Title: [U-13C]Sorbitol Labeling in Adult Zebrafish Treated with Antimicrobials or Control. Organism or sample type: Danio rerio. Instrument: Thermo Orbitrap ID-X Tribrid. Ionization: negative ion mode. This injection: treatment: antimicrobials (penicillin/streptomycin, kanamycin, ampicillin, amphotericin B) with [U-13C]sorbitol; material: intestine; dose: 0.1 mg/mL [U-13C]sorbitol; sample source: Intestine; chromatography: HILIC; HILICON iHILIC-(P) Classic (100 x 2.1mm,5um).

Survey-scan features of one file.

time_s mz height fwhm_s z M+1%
342 119.035 8.6e5 5 - -
343 141.017 4.2e5 2 - -
343 112.986 2.8e5 2 1 1
343 89.025 2.6e5 4 - -
345 89.025 2.4e5 3 - -
346 119.035 8.5e5 7 - -
347 112.986 3.0e5 6 - -
349 119.035 8.0e5 2 - -
350 155.002 2.4e5 31 - -
351 112.986 2.9e5 4 - -
351 89.025 2.3e5 7 - -
352 141.017 4.4e5 2 - -
353 112.986 2.8e5 2 - -
354 141.017 4.8e5 4 - -
356 148.044 1.1e6 10 1 4
357 203.083 5.9e5 11 1 7
358 112.986 3.0e5 5 - -
360 141.017 5.6e5 2 - -
360 89.025 2.1e5 8 - -
361 112.986 2.9e5 3 - -
363 119.035 8.2e5 25 - -
364 141.017 5.7e5 20 - -
365 89.024 2.0e5 2 - -
366 114.056 5.1e5 2 - -
366 89.024 2.1e5 3 - -
367 114.056 8.5e5 2 - -
367 112.986 3.2e5 10 1 1
368 89.025 2.0e5 2 - -
370 114.056 1.1e6 7 1 0
370 116.072 5.2e5 2 - -
371 89.025 1.9e5 2 - -
373 116.072 2.0e6 4 - -
373 112.986 2.9e5 10 - -
375 114.056 5.4e5 4 1 1
377 116.072 2.9e6 3 1 0
378 116.072 2.8e6 7 1 6
379 282.085 3.5e5 10 1 5
380 116.072 2.0e6 3 - -
381 116.072 1.8e6 4 - -
383 89.025 1.9e5 4 - -
387 141.017 6.2e5 2 - -
387 112.986 3.1e5 2 - -
388 116.072 3.0e5 3 - -
388 196.073 2.9e5 26 - -
390 141.017 6.1e5 2 - -
390 307.113 2.3e5 17 1 9
390 89.025 1.9e5 10 - -
392 112.986 3.3e5 8 1 1
392 89.025 1.8e5 4 - -
393 119.035 7.8e5 2 - -
394 119.035 7.9e5 16 1 3
394 141.017 6.4e5 4 - -
396 112.986 3.3e5 4 - -
396 89.025 1.8e5 5 - -
396 119.035 8.0e5 4 1 3
398 141.017 6.6e5 2 - -
398 112.986 3.1e5 3 - -
399 89.024 1.8e5 4 - -
404 165.034 6.8e5 9 1 2
405 112.986 3.2e5 5 - -
406 187.092 1.7e6 9 1 0
406 250.088 2.5e5 11 - -
406 223.069 2.3e5 10 - -
407 222.135 3.3e5 10 1 1
410 221.067 4.2e5 13 1 4
413 112.986 3.3e5 2 - -
415 112.986 3.5e5 4 - -
416 119.035 8.1e5 8 1 3
419 112.986 3.4e5 6 - -
419 119.035 8.4e5 8 1 3
419 141.017 7.0e5 22 - -
423 112.986 3.4e5 7 - -
424 119.035 7.1e5 2 - -
424 141.017 6.4e5 6 - -
425 89.025 2.9e5 8 - -
426 179.057 1.1e6 4 - -
426 101.025 2.1e5 4 1 1
428 242.052 5.5e5 7 1 2
428 101.025 2.2e5 3 1 1
428 89.025 3.7e5 7 - -
428 113.025 2.0e5 14 1 1
429 180.067 1.3e6 10 1 8
430 179.057 1.5e6 13 1 5
430 119.036 5.2e5 4 - -
430 239.078 4.4e5 15 1 2
430 89.025 3.5e5 5 - -
430 161.046 2.5e5 9 1 3
430 101.025 2.4e5 2 1 1
430 143.035 2.2e5 9 1 3
430 113.025 2.0e5 2 1 2
431 101.025 2.4e5 5 1 1
433 101.025 2.1e5 5 - -
436 89.025 3.1e5 9 - -
437 119.035 6.4e5 2 1 2
437 141.017 5.9e5 14 - -
437 112.986 2.9e5 4 - -
439 112.986 3.0e5 4 - -
441 141.017 5.6e5 2 - -
441 89.025 2.4e5 2 - -
442 112.986 2.9e5 2 - -
442 89.025 2.3e5 9 - -
443 131.035 5.3e5 7 1 2
444 119.035 6.4e5 7 - -
445 131.035 5.1e5 2 1 3
445 112.986 2.7e5 10 - -
448 131.035 4.8e5 11 - -
449 173.010 2.8e5 8 1 3
449 119.035 5.7e5 3 - -
453 322.124 2.4e5 9 1 7
454 141.017 3.0e5 7 1 1
454 216.037 2.0e5 10 - -
455 89.025 1.9e5 4 - -
456 338.110 2.5e5 11 - -
456 374.087 1.9e5 11 - -
460 215.033 4.0e6 20 1 7
460 119.035 6.0e5 8 1 1
460 89.025 2.8e5 6 - -
461 239.078 3.3e5 11 1 3
463 89.025 2.6e5 5 1 1
467 89.025 1.9e5 2 - -
468 89.025 2.0e5 11 - -
469 119.035 7.1e5 11 1 2
470 88.041 3.7e5 2 - -
470 130.062 6.2e5 2 1 1
470 112.986 3.3e5 11 - -
471 88.041 9.0e5 2 - -
472 88.041 1.3e6 2 - -
472 119.035 6.1e5 3 - -
472 141.017 5.8e5 3 - -
477 130.063 3.0e6 10 1 4
478 88.041 4.2e6 10 1 0
482 88.041 3.6e6 2 1 3
483 88.041 3.3e6 5 1 3
484 135.030 1.8e6 2 - -
485 118.051 2.3e5 3 - -
486 135.030 2.4e6 8 1 4
487 112.986 2.7e5 2 - -
488 88.041 1.5e6 4 - -
490 316.118 4.6e5 9 1 5
491 118.051 1.5e6 6 1 3
491 112.986 3.0e5 6 - -
492 119.035 5.4e5 2 1 2
493 118.051 1.3e6 4 1 4
494 112.986 3.3e5 4 1 1
494 88.041 2.8e5 5 - -
496 119.035 6.1e5 10 1 2
497 203.056 2.2e6 9 1 9
497 141.017 6.2e5 31 - -
497 119.035 6.1e5 2 1 2
497 112.986 3.3e5 3 - -
498 167.021 2.8e5 7 1 2
499 118.051 3.8e5 4 1 0
501 124.008 4.7e6 2 - -
502 112.986 2.8e5 4 1 0
502 79.958 2.5e5 4 - -
507 124.008 1.9e7 10 1 0
507 249.023 2.2e6 8 1 1
507 125.011 4.2e5 10 - -
508 79.958 5.6e5 6 - -
509 124.009 2.7e5 7 1 2
509 124.010 2.0e5 8 1 3
510 124.010 2.4e5 9 1 2
510 126.003 9.2e5 10 - -
511 79.958 4.1e5 6 - -
513 112.986 2.0e5 2 - -
515 112.986 2.8e5 3 - -
519 112.986 3.6e5 6 - -
520 141.017 6.0e5 2 - -
524 141.017 6.8e5 5 - -
524 112.986 3.6e5 2 1 1
525 112.986 3.6e5 3 - -
526 154.062 2.1e5 40 - -
527 119.035 6.3e5 3 - -
527 145.062 2.1e6 2 - -
527 112.986 3.5e5 4 - -
528 141.017 6.0e5 5 - -
528 74.025 2.0e5 4 - -
530 145.062 3.0e6 5 1 0
531 112.986 3.2e5 2 - -
533 145.062 2.3e6 2 1 0
533 74.025 2.6e5 7 1 1
533 239.116 2.2e5 8 1 4
534 141.017 6.0e5 2 - -
537 308.099 4.1e5 8 1 7
537 112.986 3.5e5 2 - -
540 119.035 7.8e5 24 - -
542 112.986 4.0e5 18 - -
543 112.986 3.9e5 2 - -
546 141.017 7.2e5 4 - -
547 131.046 7.6e5 8 1 2
551 131.046 4.3e5 2 - -
554 104.035 1.1e6 5 1 2
554 110.985 2.0e5 2 - -
554 195.051 1.8e5 7 1 3
556 104.035 1.1e6 5 - -
556 110.985 2.8e5 3 - -
557 78.959 2.3e5 4 - -
558 110.985 3.1e5 3 - -
559 110.985 3.0e5 2 1 0
559 78.959 2.3e5 2 - -
